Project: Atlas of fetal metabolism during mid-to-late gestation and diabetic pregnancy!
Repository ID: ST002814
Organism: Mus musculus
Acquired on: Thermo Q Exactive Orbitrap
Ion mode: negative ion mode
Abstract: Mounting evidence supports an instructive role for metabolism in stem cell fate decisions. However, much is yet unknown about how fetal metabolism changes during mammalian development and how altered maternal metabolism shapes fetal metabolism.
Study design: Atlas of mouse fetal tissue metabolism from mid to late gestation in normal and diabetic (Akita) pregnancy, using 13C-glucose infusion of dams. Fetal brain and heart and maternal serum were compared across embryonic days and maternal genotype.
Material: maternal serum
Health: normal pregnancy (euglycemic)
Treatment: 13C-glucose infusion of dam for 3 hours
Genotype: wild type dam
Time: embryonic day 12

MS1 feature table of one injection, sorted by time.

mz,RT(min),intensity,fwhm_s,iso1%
182.9760,5.21,2.4e4,44,-
226.0552,5.21,2.2e4,34,-
217.0200,5.21,2.2e4,19,-
459.1730,5.21,2.0e4,19,-
114.0544,5.21,1.9e4,41,-
126.9033,5.26,4.0e5,22,-
198.9630,5.26,2.9e5,34,-
199.0088,5.26,1.9e5,12,-
347.0165,5.26,1.1e5,22,-
389.0837,5.26,1.0e5,19,-
182.9544,5.26,9.8e4,179,-
337.0791,5.26,8.4e4,19,-
259.1288,5.26,8.2e4,34,-
157.0601,5.26,8.0e4,28,-
102.0180,5.26,7.3e4,34,-
184.9878,5.26,4.7e4,76,-
125.9892,5.26,3.2e4,19,-
230.9849,5.26,2.5e4,114,-
602.1955,5.26,2.4e4,12,-
727.2462,5.26,2.3e4,16,-
308.0759,5.26,2.3e4,16,-
261.1484,5.26,1.9e4,117,-
183.1012,5.26,1.3e4,50,-
199.0285,5.32,3.6e5,31,-
187.0595,5.32,1.5e5,33,-
137.0339,5.32,1.4e5,31,-
569.1616,5.32,8.5e4,107,-
78.9569,5.32,8.3e4,16,-
403.0118,5.32,6.8e4,16,-
326.9483,5.32,5.2e4,12,-
547.0601,5.32,4.7e4,19,-
716.2035,5.32,4.0e4,15,-
387.1044,5.32,3.6e4,19,-
224.0815,5.32,3.5e4,240,-
510.0428,5.32,2.9e4,24,-
125.0269,5.32,2.7e4,28,-
510.1478,5.32,2.7e4,21,-
724.1880,5.32,2.3e4,13,-
167.0334,5.32,2.2e4,19,-
429.0082,5.32,2.1e4,13,-
122.0230,5.32,1.7e4,62,-
280.9822,5.32,1.4e4,28,-
75.0071,5.37,4.2e5,31,3
303.0099,5.37,4.2e5,37,-
503.0538,5.37,3.2e5,18,13
477.0575,5.37,2.9e5,21,15
406.0700,5.37,2.1e5,21,-
225.0326,5.37,2.1e5,27,-
80.9727,5.37,2.0e5,24,-
399.2926,5.37,1.6e5,21,-
607.1106,5.37,1.5e5,15,23
183.0281,5.37,1.3e5,37,-
302.0136,5.37,1.1e5,40,-
629.0923,5.37,1.1e5,24,-
398.8749,5.37,8.2e4,19,-
637.0799,5.37,7.3e4,18,-
425.0771,5.37,6.6e4,21,-
502.0576,5.37,6.3e4,24,-
112.9593,5.37,6.0e4,282,-
99.7706,5.37,5.9e4,21,-
632.1493,5.37,5.9e4,24,-
224.0364,5.37,5.3e4,31,-
203.0292,5.37,4.9e4,18,-
297.0132,5.37,4.7e4,40,-
293.1130,5.37,4.1e4,33,-
829.1362,5.37,4.0e4,12,-
277.0136,5.37,3.7e4,37,-
180.0317,5.37,2.3e4,16,-
172.9967,5.37,2.2e4,31,-
110.0231,5.37,1.6e4,88,-
199.0051,5.42,5.5e5,18,5
199.0651,5.42,4.7e5,25,6
410.1235,5.42,4.6e5,40,15
242.0769,5.42,3.8e5,27,12
199.0457,5.42,3.6e5,34,-
198.9591,5.42,2.9e5,21,-
199.0236,5.42,1.8e5,31,-
610.1672,5.42,1.8e5,24,20
398.9909,5.42,1.6e5,24,-
182.9362,5.42,1.3e5,52,-
399.1625,5.42,1.3e5,24,-
643.0885,5.42,1.2e5,24,-
182.9875,5.42,1.1e5,24,-
599.1247,5.42,1.1e5,15,-
437.0364,5.42,1.1e5,31,-
182.9710,5.42,9.2e4,142,-
398.8617,5.42,8.1e4,18,-
429.0478,5.42,8.0e4,31,-
459.0474,5.42,7.5e4,15,-
821.1510,5.42,7.2e4,12,-
317.0166,5.42,7.2e4,18,-
511.0395,5.42,7.0e4,21,-
843.1326,5.42,6.6e4,18,-
832.1939,5.42,4.8e4,21,-
298.9619,5.42,4.4e4,27,-
254.5705,5.42,4.3e4,21,-
184.9318,5.42,4.2e4,98,-
163.1150,5.42,4.0e4,18,-
581.0303,5.42,3.9e4,27,-
102.0365,5.42,3.2e4,252,-
399.1316,5.42,3.0e4,18,-
659.0616,5.42,2.9e4,15,-
163.0815,5.42,2.8e4,21,-
296.2580,5.42,1.7e4,113,-
116.9054,5.42,1.5e4,101,-
79.9648,5.42,1.4e4,15,-
363.1045,5.47,3.7e5,24,12
399.0524,5.47,1.5e5,21,-
78.9570,5.47,7.3e4,18,-
371.0901,5.47,6.5e4,24,-
127.0748,5.47,4.5e4,44,-
458.9640,5.47,2.6e4,44,-
200.0016,5.47,2.3e4,117,-
158.1251,5.47,2.2e4,133,-
854.1743,5.47,2.1e4,21,-
428.0518,5.47,2.1e4,27,-
621.2098,5.47,2.0e4,31,-
442.1215,5.47,1.9e4,15,-
219.0758,5.47,1.8e4,31,-
126.0543,5.47,1.7e4,18,-
519.0392,5.47,1.6e4,15,-
199.0685,5.52,3.6e5,12,8
199.0186,5.52,1.4e5,28,-
265.0083,5.52,1.3e5,37,-
146.0805,5.52,1.2e5,24,-
199.0752,5.52,1.2e5,15,-
199.0567,5.52,1.1e5,21,-
443.0444,5.52,1.1e5,31,-
383.0449,5.52,1.1e5,15,-
385.0862,5.52,4.7e4,21,-
267.0498,5.52,4.5e4,25,-
185.0414,5.52,4.2e4,28,-
814.2040,5.52,4.2e4,37,57
422.1414,5.52,3.6e4,31,-
459.0183,5.52,3.0e4,24,-
286.9902,5.52,2.7e4,41,-
171.0646,5.57,4.9e5,28,12
199.0082,5.57,2.5e5,18,-
199.1077,5.57,1.4e5,31,-
199.0539,5.57,1.3e5,28,-
199.0154,5.57,1.1e5,18,-
194.0285,5.57,9.5e4,28,20
388.0794,5.57,7.8e4,28,-
236.9921,5.57,7.5e4,37,-
99.0070,5.57,6.8e4,25,-
187.0958,5.57,6.4e4,31,-
116.0835,5.57,5.8e4,22,-
373.0996,5.57,5.3e4,21,-
465.0865,5.57,4.7e4,18,-
182.9295,5.57,4.2e4,91,-
166.0209,5.57,3.9e4,159,-
116.0365,5.57,3.8e4,22,-
184.9882,5.57,3.7e4,57,-
369.0591,5.57,3.7e4,24,-
184.9512,5.57,3.5e4,85,-
363.0725,5.57,3.4e4,15,-
603.0127,5.57,3.3e4,34,-
163.0832,5.57,2.9e4,15,-
109.0043,5.57,2.7e4,18,-
206.0653,5.57,2.5e4,18,-
465.0255,5.57,2.4e4,18,-
413.0444,5.57,2.3e4,12,-
113.0339,5.57,1.5e4,34,-
128.9786,5.57,1.5e4,18,-
141.0904,5.57,1.4e4,47,-
633.1730,5.62,2.4e5,107,23
380.9869,5.62,1.9e5,47,12
420.1256,5.62,1.4e5,37,18
173.0550,5.62,1.3e5,31,17
293.9959,5.62,7.9e4,28,-
379.0991,5.62,5.8e4,25,-
379.9906,5.62,5.2e4,31,-
353.0391,5.62,5.2e4,18,-
182.9796,5.62,4.8e4,18,-
613.1511,5.62,4.7e4,114,44
182.9458,5.62,4.2e4,47,-
190.9886,5.62,4.1e4,31,-
451.0907,5.62,4.1e4,18,-
197.0382,5.62,3.8e4,25,-
570.1643,5.62,3.7e4,104,-
191.0879,5.62,3.6e4,25,-
277.0235,5.62,3.3e4,22,-
432.1050,5.62,2.7e4,25,-
324.9916,5.62,2.7e4,34,-
318.9950,5.62,2.6e4,44,-
641.1699,5.62,2.5e4,92,-
514.0959,5.62,2.5e4,44,-
145.1217,5.62,2.0e4,98,-
269.2474,5.62,1.9e4,117,-
134.0344,5.62,1.5e4,15,-
351.0694,5.67,4.8e5,19,11
294.9919,5.67,3.2e5,28,9
372.9690,5.67,1.6e5,25,18
450.9780,5.67,1.2e5,28,18
433.1206,5.67,9.3e4,19,24
128.0700,5.67,8.8e4,28,-
261.0109,5.67,7.0e4,37,-
215.0546,5.67,6.8e4,47,-
116.0571,5.67,4.7e4,16,-
326.9823,5.67,3.3e4,37,-
375.0206,5.67,3.2e4,19,-
435.0870,5.67,3.2e4,15,-
116.0736,5.67,3.0e4,18,-
343.0513,5.67,2.8e4,13,-
94.9813,5.67,2.7e4,60,-
116.0378,5.67,2.6e4,22,-
378.0614,5.67,2.5e4,28,-
111.0071,5.67,2.4e4,95,-
305.0001,5.67,2.4e4,37,-
364.9833,5.67,2.4e4,19,-
402.9685,5.67,2.3e4,22,-
454.1475,5.67,1.8e4,13,-
127.0383,5.67,1.6e4,37,-
322.0952,5.67,1.4e4,13,-
152.9941,5.72,5.3e5,25,-
115.0019,5.72,8.2e4,40,-
122.9741,5.72,4.9e4,66,-
265.0431,5.72,4.3e4,25,-
233.0765,5.72,4.2e4,22,-
371.9725,5.72,3.9e4,28,-
397.0634,5.72,2.9e4,16,-
223.0267,5.72,2.8e4,44,-
329.0863,5.72,2.7e4,25,-
214.0203,5.72,2.6e4,13,-
143.0445,5.72,2.3e4,22,-
306.0562,5.72,1.8e4,16,-
213.0000,5.72,1.7e4,16,-
632.1699,5.78,5.6e5,107,-
480.1379,5.78,3.5e5,25,16
239.5653,5.78,3.2e5,22,17
250.0354,5.78,1.1e5,26,-
122.9659,5.78,8.3e4,58,-
165.0751,5.78,7.1e4,23,-
502.1199,5.78,4.9e4,19,-
630.1743,5.78,4.1e4,101,-
140.9846,5.78,3.3e4,63,-
192.0864,5.78,3.2e4,20,-
134.9713,5.78,2.7e4,26,-
377.1404,5.78,2.5e4,57,-
174.9761,5.78,2.4e4,16,-
174.9531,5.78,2.3e4,48,-
290.0279,5.78,2.3e4,13,-
654.1519,5.78,2.1e4,16,-
215.0460,5.78,1.9e4,16,-
453.1358,5.78,1.9e4,13,-
116.9269,5.78,1.7e4,60,-
116.0158,5.78,1.7e4,35,-
710.1472,5.78,1.7e4,29,-
168.0568,5.78,1.4e4,23,-
80.0101,5.78,1.3e4,16,-
158.0806,5.78,1.3e4,20,-
179.0545,5.84,3.0e5,26,12
168.0762,5.84,2.4e5,23,9
206.0452,5.84,1.1e5,32,-
184.9663,5.84,5.7e4,29,-
298.9121,5.84,5.1e4,58,-
326.9594,5.84,3.5e4,20,-
253.0917,5.84,3.4e4,20,-
94.9543,5.84,2.9e4,203,-
166.9558,5.84,2.6e4,52,-
209.0891,5.84,2.6e4,16,-
342.0415,5.84,2.4e4,16,-
197.9561,5.84,1.9e4,58,-
470.0066,5.84,1.8e4,23,-
259.9195,5.84,1.5e4,20,-
105.0177,5.89,2.4e5,26,10
217.1067,5.89,4.3e4,29,-
283.0769,5.89,2.1e4,39,-
275.9339,5.89,2.0e4,51,-
308.0790,5.89,1.8e4,23,-
185.1532,5.89,1.5e4,42,-
784.1469,5.89,1.4e4,13,-
187.1072,5.94,3.3e5,23,9
402.0916,5.94,8.2e4,22,-
182.8949,5.94,6.5e4,44,-
331.0895,5.94,5.0e4,26,-
966.4545,5.94,4.1e4,42,95
184.9857,5.94,3.6e4,101,-
353.0716,5.94,3.1e4,23,-
108.0277,5.94,3.1e4,23,-
361.0723,5.94,2.4e4,13,-
257.9234,5.94,2.3e4,52,-
424.0734,5.94,1.9e4,19,-
297.1440,5.94,1.7e4,19,-
194.9044,5.94,1.6e4,32,-
174.9454,5.94,1.5e4,32,-
249.0062,5.99,1.1e5,23,-
177.0390,5.99,1.0e5,61,-
153.0263,5.99,9.5e4,22,-
276.9303,5.99,6.8e4,58,-
342.1324,5.99,5.9e4,25,-
160.0057,5.99,4.6e4,48,-
178.0162,5.99,4.6e4,35,-
180.1291,5.99,3.3e4,13,-
406.9002,5.99,2.9e4,35,-
300.0246,5.99,2.8e4,22,-
114.0410,5.99,2.7e4,23,-
145.0601,5.99,2.5e4,29,-
308.0560,5.99,2.5e4,55,-
285.0804,5.99,2.5e4,13,-
179.0335,5.99,2.4e4,32,-
320.0880,5.99,1.8e4,16,-
545.1874,5.99,1.8e4,13,-
202.0706,5.99,1.7e4,19,-
461.9745,5.99,1.7e4,13,-
202.0470,6.05,5.4e5,22,9
391.1527,6.05,4.8e5,22,19
151.0595,6.05,1.9e5,22,20
312.1188,6.05,1.9e5,16,18
305.0100,6.05,1.7e5,22,-
242.0397,6.05,1.2e5,26,-
334.1005,6.05,1.0e5,19,-
399.0943,6.05,9.7e4,16,-
405.1024,6.05,9.4e4,16,-
128.0085,6.05,8.7e4,26,-
336.8969,6.05,7.2e4,52,29
324.0709,6.05,6.9e4,22,36
413.1344,6.05,6.9e4,29,-
594.2076,6.05,6.2e4,16,-
795.2331,6.05,5.9e4,19,57
361.1393,6.05,5.9e4,13,-
218.0210,6.05,5.8e4,22,-
304.0095,6.05,5.6e4,80,-
263.0985,6.05,5.5e4,16,-
215.0911,6.05,3.4e4,51,-
411.0877,6.05,3.3e4,42,-
212.0218,6.05,3.1e4,19,-
177.0327,6.05,2.8e4,48,-
308.0119,6.05,2.6e4,26,-
258.0138,6.05,2.5e4,29,-
356.0823,6.05,2.5e4,19,-
421.0765,6.05,2.5e4,13,-
174.0758,6.05,2.5e4,39,-
181.0618,6.05,2.5e4,19,-
333.0106,6.05,2.5e4,13,-
236.0586,6.05,2.3e4,13,-
166.0299,6.05,2.2e4,61,-
310.1283,6.05,2.0e4,45,-
369.1758,6.05,2.0e4,22,-
276.0533,6.05,1.9e4,19,-
335.9005,6.05,1.8e4,42,-
164.9535,6.05,1.7e4,63,-
171.0396,6.05,1.4e4,39,-
354.0302,6.10,4.4e5,19,12
252.1076,6.10,1.8e5,22,10
182.9348,6.10,1.2e5,19,-
300.0380,6.10,9.3e4,42,-
235.9522,6.10,5.8e4,42,-
114.0180,6.10,3.8e4,32,-
586.0925,6.10,2.7e4,16,-
360.1286,6.10,2.4e4,22,-
351.9815,6.10,2.0e4,29,-
247.0811,6.10,1.9e4,55,-
401.1546,6.10,1.7e4,13,-
154.0696,6.10,1.7e4,13,-
172.0964,6.10,1.3e4,26,-
277.0851,6.16,1.7e5,19,17
229.0468,6.16,1.7e5,22,-
362.0759,6.16,8.4e4,19,-
132.0285,6.16,7.8e4,42,-
522.2430,6.16,5.9e4,13,-
544.2249,6.16,4.9e4,16,-
159.0758,6.16,4.6e4,22,-
216.0861,6.16,3.8e4,32,-
360.1412,6.16,3.7e4,13,-
182.9736,6.16,3.3e4,39,-
180.5337,6.16,3.3e4,13,-
520.2637,6.16,3.1e4,13,-
966.3436,6.16,2.6e4,52,137
233.0653,6.16,2.1e4,29,-
227.0912,6.16,2.0e4,48,-
966.2320,6.16,1.9e4,35,125
107.0485,6.16,1.2e4,32,-
341.1701,6.21,2.8e5,19,17
137.0348,6.21,7.8e4,16,-
363.1520,6.21,7.6e4,19,-
339.1906,6.21,7.4e4,19,-
346.1601,6.21,5.4e4,22,-
217.0814,6.21,4.1e4,26,-
120.0649,6.21,3.9e4,23,-
292.1502,6.21,3.6e4,16,-
552.2569,6.21,3.4e4,16,-
283.0673,6.21,3.1e4,22,-
244.1177,6.21,2.6e4,48,-
304.0789,6.21,2.5e4,13,-
220.0811,6.21,2.4e4,26,-
311.0025,6.21,2.3e4,58,-
169.0487,6.21,1.7e4,22,-
185.0438,6.21,1.3e4,16,-
139.0416,6.26,1.7e5,26,-
220.1176,6.26,1.6e5,22,-
138.0383,6.26,1.3e5,26,-
158.1169,6.26,1.0e5,22,-
205.0702,6.26,9.8e4,26,-
99.0435,6.26,8.0e4,26,-
327.1579,6.26,5.4e4,22,-
338.0022,6.26,4.6e4,19,-
262.1284,6.26,4.0e4,16,-
160.0962,6.26,3.4e4,22,-
182.9795,6.26,3.4e4,32,-
